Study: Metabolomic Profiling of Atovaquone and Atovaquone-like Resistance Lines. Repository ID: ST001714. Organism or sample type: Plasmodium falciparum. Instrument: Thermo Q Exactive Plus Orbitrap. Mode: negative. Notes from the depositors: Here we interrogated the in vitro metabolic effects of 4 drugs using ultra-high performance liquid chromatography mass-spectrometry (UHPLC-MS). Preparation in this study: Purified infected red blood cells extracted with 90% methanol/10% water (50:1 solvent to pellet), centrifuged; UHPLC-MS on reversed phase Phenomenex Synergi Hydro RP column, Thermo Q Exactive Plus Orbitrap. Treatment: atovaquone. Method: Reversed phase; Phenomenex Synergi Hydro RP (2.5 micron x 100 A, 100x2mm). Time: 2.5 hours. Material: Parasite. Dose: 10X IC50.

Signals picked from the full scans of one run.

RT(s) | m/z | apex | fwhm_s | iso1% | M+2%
74 | 291.131 | 2.2e5 | 3 | - | -
74 | 228.099 | 2.2e5 | 4 | - | -
74 | 392.161 | 1.8e5 | 3 | - | -
74 | 365.156 | 1.8e5 | 3 | - | -
74 | 189.088 | 1.5e5 | 3 | - | -
74 | 237.610 | 1.1e5 | 4 | - | -
74 | 773.227 | 1.1e5 | 3 | - | -
74 | 313.125 | 8.7e4 | 2 | - | -
74 | 316.117 | 2.4e5 | 7 | - | -
74 | 333.079 | 2.1e5 | 6 | - | -
74 | 236.572 | 2.1e5 | 5 | 21 | -
74 | 342.134 | 1.8e5 | 5 | - | -
74 | 507.186 | 1.8e5 | 5 | - | -
74 | 443.182 | 1.3e5 | 3 | - | -
74 | 751.245 | 9.1e4 | 3 | - | -
75 | 89.024 | 3.9e5 | 2 | - | -
75 | 494.194 | 1.5e5 | 5 | - | -
75 | 453.202 | 1.4e5 | 6 | - | -
75 | 141.092 | 1.4e5 | 9 | - | -
75 | 384.158 | 1.2e5 | 4 | - | -
75 | 545.213 | 1.1e5 | 7 | - | -
75 | 395.167 | 1.0e5 | 5 | - | -
75 | 237.435 | 9.6e4 | 5 | - | -
75 | 470.193 | 9.3e4 | 4 | - | -
75 | 368.150 | 1.8e5 | 6 | - | -
75 | 93.971 | 1.3e5 | 3 | - | -
75 | 466.197 | 9.8e4 | 4 | - | -
75 | 356.150 | 9.5e4 | 6 | - | -
75 | 478.198 | 8.9e4 | 5 | - | -
76 | 119.035 | 3.9e5 | 3 | - | -
76 | 310.114 | 1.5e5 | 7 | - | -
77 | 89.024 | 5.1e5 | 3 | - | -
77 | 337.017 | 2.6e5 | 10 | - | -
77 | 237.167 | 1.2e5 | 5 | - | -
77 | 240.084 | 9.1e4 | 9 | - | -
78 | 113.024 | 4.1e5 | 6 | - | -
78 | 715.284 | 2.4e5 | 6 | 39 | -
78 | 359.119 | 9.2e4 | 6 | - | -
78 | 161.045 | 4.5e5 | 7 | - | -
78 | 237.055 | 4.3e5 | 7 | 10 | -
78 | 146.066 | 3.4e5 | 4 | - | -
78 | 101.024 | 2.9e5 | 10 | - | -
78 | 143.035 | 2.6e5 | 9 | - | -
78 | 447.166 | 1.4e5 | 9 | - | -
78 | 237.049 | 1.2e5 | 7 | 31 | -
78 | 237.038 | 1.0e5 | 6 | - | -
79 | 477.176 | 2.1e5 | 8 | 18 | -
79 | 237.136 | 1.9e5 | 3 | - | -
80 | 161.045 | 3.8e5 | 5 | 10 | -
80 | 600.221 | 3.0e5 | 5 | 23 | -
80 | 241.093 | 1.9e5 | 10 | - | -
80 | 458.181 | 1.7e5 | 8 | - | -
80 | 301.117 | 1.3e5 | 8 | - | -
80 | 236.572 | 1.0e5 | 5 | - | -
80 | 131.035 | 9.5e4 | 13 | - | -
80 | 164.039 | 9.1e4 | 12 | - | -
81 | 237.052 | 3.0e5 | 3 | - | -
81 | 799.276 | 2.1e5 | 6 | - | -
81 | 450.168 | 1.2e5 | 6 | - | -
81 | 96.970 | 1.1e5 | 5 | - | -
81 | 680.238 | 9.8e4 | 8 | - | -
81 | 757.228 | 8.9e4 | 4 | - | -
81 | 422.143 | 4.6e5 | 7 | 19 | -
81 | 328.128 | 3.3e5 | 8 | - | -
82 | 237.129 | 3.0e5 | 5 | - | -
82 | 119.035 | 2.9e5 | 4 | - | -
82 | 117.929 | 2.0e5 | 6 | - | -
82 | 243.076 | 9.2e4 | 10 | - | -
82 | 274.141 | 8.7e4 | 10 | - | -
82 | 297.122 | 4.5e5 | 7 | - | -
82 | 215.033 | 2.0e5 | 11 | 9 | -
82 | 286.081 | 1.9e5 | 10 | - | -
82 | 122.985 | 1.2e5 | 10 | - | -
83 | 603.224 | 5.1e5 | 7 | 17 | -
83 | 121.030 | 2.6e5 | 3 | - | -
83 | 170.022 | 2.4e5 | 5 | - | -
83 | 223.082 | 1.9e5 | 3 | - | -
83 | 744.243 | 1.8e5 | 6 | 28 | -
83 | 503.141 | 1.2e5 | 6 | - | -
83 | 702.196 | 9.7e4 | 7 | - | -
83 | 103.040 | 9.5e4 | 7 | - | -
83 | 228.064 | 2.6e5 | 10 | - | -
83 | 400.093 | 2.4e5 | 15 | - | -
83 | 653.282 | 2.1e5 | 9 | 28 | -
83 | 149.045 | 1.6e5 | 17 | - | -
83 | 322.091 | 1.2e5 | 8 | - | -
83 | 608.212 | 1.1e5 | 8 | 26 | -
83 | 786.290 | 1.0e5 | 6 | 27 | -
84 | 272.090 | 6.1e5 | 11 | 11 | -
84 | 401.160 | 4.3e5 | 12 | - | -
84 | 583.159 | 1.2e5 | 9 | 34 | -
84 | 270.111 | 1.1e5 | 12 | - | -
85 | 170.022 | 2.4e5 | 8 | - | -
85 | 464.097 | 2.3e5 | 7 | 13 | -
85 | 294.119 | 2.2e5 | 9 | 15 | -
85 | 203.104 | 1.1e5 | 7 | - | -
85 | 400.176 | 9.9e4 | 8 | - | -
85 | 244.084 | 3.0e5 | 11 | - | -
85 | 506.144 | 2.8e5 | 8 | - | -
85 | 353.089 | 9.5e4 | 8 | - | -
86 | 244.130 | 2.3e5 | 6 | 11 | -
86 | 196.059 | 1.6e5 | 8 | - | -
87 | 373.165 | 5.2e5 | 7 | 13 | 4
87 | 191.073 | 2.6e5 | 5 | 6 | -
87 | 502.160 | 1.5e5 | 12 | 19 | -
87 | 146.065 | 1.5e5 | 5 | - | -
87 | 154.027 | 1.4e5 | 11 | - | -
87 | 598.249 | 9.1e4 | 7 | 25 | -
88 | 405.081 | 1.7e5 | 9 | - | -
88 | 507.148 | 1.1e5 | 10 | 15 | -
88 | 250.129 | 1.8e5 | 5 | 14 | -
88 | 154.062 | 1.3e5 | 11 | - | -
88 | 303.013 | 1.2e5 | 9 | - | -
88 | 237.989 | 1.2e5 | 8 | - | -
89 | 201.025 | 1.7e5 | 2 | - | -
89 | 278.124 | 9.3e4 | 6 | - | -
89 | 222.015 | 6.3e5 | 11 | - | -
89 | 187.109 | 6.2e5 | 6 | 8 | -
89 | 324.083 | 5.1e5 | 11 | - | -
89 | 222.098 | 1.2e5 | 10 | - | -
89 | 304.018 | 1.1e5 | 7 | - | -
89 | 406.086 | 9.0e4 | 8 | - | -
89 | 299.995 | 8.9e4 | 20 | - | -
89 | 145.098 | 8.6e4 | 29 | - | -
90 | 401.097 | 9.5e4 | 8 | 16 | -
92 | 209.067 | 2.1e5 | 7 | 7 | -
92 | 316.151 | 1.4e5 | 5 | 14 | -
92 | 526.172 | 1.4e5 | 6 | 21 | -
92 | 199.038 | 1.0e5 | 5 | - | -
93 | 283.105 | 2.3e5 | 5 | 12 | -
93 | 381.141 | 1.7e5 | 6 | 13 | -
93 | 229.083 | 1.4e5 | 6 | - | -
93 | 298.151 | 1.3e5 | 6 | - | -
94 | 376.152 | 4.1e5 | 6 | 12 | 5
94 | 276.109 | 1.2e5 | 5 | - | -
94 | 279.156 | 9.8e4 | 6 | - | -
94 | 212.060 | 3.4e5 | 7 | - | -
94 | 279.073 | 3.0e5 | 6 | - | -
94 | 289.025 | 1.0e5 | 6 | - | -
95 | 214.049 | 3.1e5 | 7 | 7 | -
95 | 310.151 | 2.6e5 | 5 | 17 | -
95 | 271.107 | 1.7e5 | 5 | 12 | -
95 | 208.119 | 1.2e5 | 6 | - | -
95 | 280.078 | 2.8e5 | 7 | 10 | -
95 | 402.199 | 2.5e5 | 6 | 16 | -
95 | 274.061 | 1.9e5 | 7 | 8 | -
95 | 337.136 | 1.6e5 | 5 | 14 | -
95 | 184.059 | 1.1e5 | 8 | - | -
95 | 328.080 | 8.8e4 | 5 | - | -
97 | 193.072 | 1.1e5 | 10 | - | -
97 | 211.001 | 5.3e5 | 10 | - | -
97 | 333.049 | 8.9e4 | 9 | - | -
98 | 282.156 | 1.6e5 | 5 | 14 | -
98 | 393.071 | 1.4e5 | 9 | 15 | -
99 | 267.133 | 4.2e5 | 5 | 10 | -
99 | 271.022 | 3.6e5 | 11 | 8 | -
100 | 311.138 | 4.6e5 | 6 | 10 | -
100 | 162.077 | 3.9e5 | 110 | - | -
100 | 226.049 | 2.5e5 | 6 | 11 | 6
100 | 286.061 | 2.0e5 | 7 | 10 | -
100 | 388.153 | 1.7e5 | 6 | 15 | -
100 | 291.073 | 1.4e5 | 6 | - | -
100 | 308.135 | 1.3e5 | 5 | 15 | -
100 | 220.119 | 1.1e5 | 6 | - | -
100 | 160.061 | 1.0e5 | 6 | - | -
100 | 196.059 | 9.8e4 | 7 | - | -
100 | 279.133 | 4.6e5 | 4 | 12 | -
100 | 224.060 | 2.5e5 | 6 | - | -
102 | 292.078 | 3.0e5 | 7 | 11 | -
102 | 294.156 | 1.4e5 | 7 | 14 | -
102 | 267.989 | 9.4e4 | 7 | - | -
105 | 247.049 | 3.2e5 | 21 | 11 | -
106 | 213.124 | 3.1e5 | 10 | 13 | -
107 | 255.096 | 1.3e5 | 6 | 10 | -
108 | 222.098 | 1.3e5 | 107 | - | -
108 | 320.997 | 9.0e4 | 27 | - | -
110 | 305.023 | 2.8e5 | 38 | 8 | -
110 | 169.048 | 2.7e5 | 20 | - | -
110 | 127.001 | 2.2e5 | 40 | - | -
110 | 238.994 | 1.1e5 | 32 | - | -
111 | 96.970 | 4.2e5 | 29 | - | -
115 | 331.110 | 1.0e5 | 6 | 19 | -
115 | 149.047 | 4.7e5 | 7 | 7 | -
115 | 319.077 | 2.9e5 | 5 | 12 | 10
115 | 312.050 | 2.4e5 | 7 | 12 | -
115 | 244.031 | 2.0e5 | 6 | - | -
115 | 246.021 | 1.7e5 | 7 | 7 | -
115 | 287.962 | 1.1e5 | 7 | - | -
115 | 216.031 | 8.7e4 | 7 | - | -
116 | 306.033 | 1.8e5 | 7 | 13 | -
119 | 169.048 | 2.3e5 | 4 | - | -
120 | 96.970 | 4.6e5 | 8 | - | -
120 | 132.012 | 1.9e5 | 4 | - | -
120 | 192.088 | 1.5e5 | 114 | - | -
122 | 258.038 | 9.1e4 | 13 | - | -
123 | 253.086 | 6.6e5 | 5 | 8 | 4
123 | 335.090 | 9.2e4 | 4 | - | -
125 | 196.074 | 2.1e5 | 6 | 6 | -
125 | 269.081 | 1.4e5 | 10 | 10 | -
125 | 251.071 | 1.1e5 | 11 | 12 | -
